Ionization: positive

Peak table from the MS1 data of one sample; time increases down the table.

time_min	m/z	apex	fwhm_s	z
2.33	689.167	9.7e3	2	1
2.33	341.011	9.3e3	3	1
2.33	273.071	8.0e3	2	-
2.33	345.088	6.5e3	2	2
2.33	466.105	5.8e3	2	-
2.33	249.062	4.7e3	2	-
2.33	586.294	3.9e3	3	2
2.34	243.044	2.7e4	2	-
2.34	178.134	1.4e4	2	1
2.34	284.071	1.3e4	2	-
2.34	91.054	1.3e4	2	1
2.34	373.001	1.0e4	2	-
2.34	302.079	8.1e3	2	1
2.34	531.084	5.0e3	2	1
2.34	469.113	4.5e3	2	-
2.34	622.327	4.5e3	3	2
2.34	622.077	4.0e3	2	2
2.34	389.202	5.8e3	2	1
2.34	586.301	4.7e3	3	-
2.35	416.248	3.9e3	3	2
2.35	654.345	7.5e3	2	2
2.35	376.170	4.6e3	3	-
2.35	523.476	4.1e3	2	-
2.36	708.361	9.0e3	2	-
2.36	708.612	8.5e3	3	-
2.36	566.889	7.2e3	2	-
2.36	590.313	5.7e3	2	-
2.36	523.677	5.4e3	2	-
2.36	566.686	4.6e3	3	-
2.37	708.111	6.0e3	3	1
2.37	654.589	4.2e3	2	-
2.37	386.625	5.1e3	2	-
2.37	734.304	4.1e3	2	-
2.37	698.380	4.0e3	3	1
2.38	441.331	1.3e4	2	-
2.38	221.169	1.1e4	2	-
2.38	454.149	5.1e3	2	-
2.38	257.975	4.9e3	5	-
2.38	718.042	4.9e3	2	3
2.39	682.371	7.2e3	2	-
2.39	332.179	4.9e3	3	-
2.39	534.291	1.0e4	2	3
2.39	239.966	6.2e3	4	-
2.39	400.969	5.8e3	1	2
2.40	236.999	4.7e3	3	-
2.40	561.540	4.1e3	3	2
2.40	692.041	5.4e3	2	3
2.40	236.073	5.3e3	3	-
2.42	262.146	1.5e4	2	-
2.42	132.102	1.2e4	2	-
2.42	244.117	1.0e4	2	-
2.42	362.191	5.8e3	2	-
2.42	442.558	4.4e3	2	3
2.42	676.341	3.9e3	3	-
2.43	390.188	7.3e3	3	1
2.43	139.018	8.2e3	132	-
2.44	283.175	1.6e4	2	1
2.44	314.208	4.6e3	2	-
2.44	686.312	4.0e3	2	-
2.45	372.458	4.0e3	2	2
2.45	316.212	1.6e4	2	1
2.46	231.907	5.6e3	17	-
2.46	257.979	4.9e3	2	-
2.47	255.945	1.3e4	10	-
2.47	273.951	6.6e3	3	-
2.47	118.122	5.8e3	11	-
2.47	434.874	5.7e3	2	3
2.48	255.942	1.1e4	5	-
2.48	470.721	8.1e3	2	-
2.48	458.889	4.8e3	2	-
2.48	471.217	4.6e3	2	-
2.49	301.119	5.9e3	4	-
2.49	126.996	4.5e3	2	-
2.49	384.772	1.2e4	2	2
2.49	286.175	6.8e3	2	-
2.50	760.879	1.1e4	3	2
2.50	174.021	9.2e3	2	-
2.50	779.855	4.9e3	3	2
2.50	771.868	3.9e3	2	2
2.50	520.242	1.5e4	3	3
2.50	532.887	4.2e3	2	3
2.51	208.097	6.3e3	2	-
2.51	257.184	6.2e3	2	-
2.51	316.185	4.4e3	2	-
2.51	344.181	1.5e4	2	-
2.51	269.126	1.3e4	2	-
2.51	254.102	4.6e3	2	-
2.52	88.953	2.8e4	3	-
2.52	198.942	1.9e4	2	-
2.52	318.879	1.4e4	2	-
2.52	88.021	1.2e4	2	-
2.52	280.100	1.2e4	2	-
2.52	136.076	1.2e4	2	-
2.52	273.955	1.1e4	40	-
2.52	299.049	1.0e4	3	-
2.52	120.080	9.7e3	3	-
2.52	194.153	8.9e3	134	-
2.52	77.038	7.4e3	1	-
2.52	585.377	9.0e3	2	-
2.52	239.966	6.7e3	8	-
